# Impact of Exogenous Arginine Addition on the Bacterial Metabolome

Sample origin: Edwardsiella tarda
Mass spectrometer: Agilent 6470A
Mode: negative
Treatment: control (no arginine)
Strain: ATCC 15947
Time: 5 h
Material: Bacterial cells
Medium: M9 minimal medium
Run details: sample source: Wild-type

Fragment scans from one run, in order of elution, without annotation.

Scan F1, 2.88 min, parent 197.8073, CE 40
197.807[720] 183.912[23] 169.906[105] 162.838[999] 160.841[348] 152.904[23] 142.946[37] 141.911[137]
123.901[141] 122.893[280] 108.914[41] 103.919[566] 87.924[63] 61.987[24]

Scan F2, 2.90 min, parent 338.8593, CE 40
321.846[315] 301.099[229] 286.810[257] 220.100[999] 146.937[375] 141.099[225] 102.948[785]

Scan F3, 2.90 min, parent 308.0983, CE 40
261.890[773] 249.811[173] 243.879[794] 239.903[154] 217.861[291] 193.860[243] 189.865[192] 183.913[261]
181.897[208] 175.849[207] 161.871[143] 103.919[999] 87.924[422] 87.008[251]

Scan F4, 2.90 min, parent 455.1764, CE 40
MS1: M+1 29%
224.748[999] 218.478[927] 218.417[540] 109.891[487] 78.570[503] 71.614[466] 64.239[494] 60.286[421]
56.629[481]

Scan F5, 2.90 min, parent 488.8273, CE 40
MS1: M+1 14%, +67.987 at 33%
352.851[821] 227.109[538] 224.749[905] 218.235[999] 218.192[684] 218.173[575] 215.129[579] 174.878[691]
134.047[694] 102.947[661] 79.918[471]

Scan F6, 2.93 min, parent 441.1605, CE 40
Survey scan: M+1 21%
339.129[122] 259.252[110] 218.201[999] 218.176[172] 180.885[99] 134.017[100]

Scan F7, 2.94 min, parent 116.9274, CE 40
116.928[999] 100.925[10] 99.925[164]

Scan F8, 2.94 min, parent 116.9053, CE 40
100.925[53] 99.925[999]

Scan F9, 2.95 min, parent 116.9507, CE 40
116.952[68] 100.925[76] 99.925[999]

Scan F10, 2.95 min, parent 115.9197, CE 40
115.920[999] 100.925[8] 99.925[602] 74.023[9] 73.028[7]

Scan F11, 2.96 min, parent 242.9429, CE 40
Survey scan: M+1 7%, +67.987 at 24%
220.935[104] 220.908[167] 174.955[999] 146.960[785] 122.893[58] 118.965[112] 99.924[62]

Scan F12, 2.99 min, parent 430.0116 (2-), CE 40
397.398[131] 345.325[132] 327.563[154] 264.879[128] 221.517[472] 208.682[130] 113.304[126] 103.366[123]
87.893[157] 78.958[999] 60.801[118]

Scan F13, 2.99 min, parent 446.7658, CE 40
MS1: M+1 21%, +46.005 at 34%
378.778[548] 310.030[549] 224.751[999] 92.050[575]

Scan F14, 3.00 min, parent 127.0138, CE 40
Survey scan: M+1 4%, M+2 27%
127.013[999] 118.102[26] 100.039[82] 99.007[62] 86.023[98] 85.028[46] 71.012[72]

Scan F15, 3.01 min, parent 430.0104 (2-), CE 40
781.069[176] 298.408[130] 224.756[214] 224.734[138] 218.642[190] 78.958[999] 69.690[110]

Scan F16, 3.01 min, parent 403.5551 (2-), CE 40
743.158[143] 434.796[145] 403.556[162] 267.232[725] 261.892[141] 255.002[129] 219.157[999] 134.046[310]
78.958[732] 70.245[118] 68.737[114] 60.256[125] 59.580[107] 56.185[142]

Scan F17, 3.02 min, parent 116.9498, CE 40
116.949[73] 100.925[85] 99.925[999]

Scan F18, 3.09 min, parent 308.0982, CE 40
261.890[915] 249.811[230] 243.880[728] 220.865[289] 217.860[274] 195.875[209] 193.860[397] 189.865[237]
183.912[312] 181.897[269] 175.849[225] 103.919[999] 87.924[469] 87.008[266]

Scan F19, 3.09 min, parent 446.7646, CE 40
241.460[264] 221.517[999] 144.963[264] 99.925[465]

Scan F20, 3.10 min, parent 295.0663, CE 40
282.832[579] 250.842[118] 219.823[103] 218.220[999] 158.977[243] 129.065[97] 91.949[95]

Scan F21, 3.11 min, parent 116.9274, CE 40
116.928[999] 100.925[10] 99.925[170]

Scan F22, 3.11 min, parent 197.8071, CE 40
197.807[801] 169.906[82] 162.838[999] 160.841[384] 142.946[28] 141.949[24] 141.912[106] 123.901[105]
122.893[210] 108.934[30] 108.914[31] 103.919[472] 87.924[63] 61.987[25]

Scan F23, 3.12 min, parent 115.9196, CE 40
115.920[999] 100.925[7] 99.945[7] 99.925[604] 98.023[6] 74.023[7] 73.028[7]

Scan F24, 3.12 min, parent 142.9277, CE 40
128.011[142] 113.925[300] 111.007[183] 99.924[219] 75.007[999]

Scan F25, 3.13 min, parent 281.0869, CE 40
218.868[805] 182.941[535] 122.894[470] 115.920[430] 103.919[999]

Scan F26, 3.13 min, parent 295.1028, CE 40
282.829[933] 250.840[357] 220.124[999] 171.097[178] 158.976[272]

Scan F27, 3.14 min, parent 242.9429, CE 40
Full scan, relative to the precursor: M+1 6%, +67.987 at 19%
212.247[61] 174.955[999] 150.934[45] 146.960[760] 134.894[54] 122.893[86] 118.965[212] 116.927[59]
103.919[56]

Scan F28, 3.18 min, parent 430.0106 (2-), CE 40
640.476[175] 496.583[156] 219.809[995] 161.757[150] 138.203[143] 89.597[143] 78.958[999] 66.624[143]

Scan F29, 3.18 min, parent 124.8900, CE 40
124.891[999] 108.881[173] 97.028[432] 69.033[230]

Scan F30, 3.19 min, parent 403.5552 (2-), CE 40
289.884[195] 267.233[999] 221.518[389] 221.492[248] 203.762[160] 159.221[166] 156.550[168] 134.046[230]
80.733[184] 78.958[947] 73.343[173] 66.558[162] 56.712[181] 56.565[171]
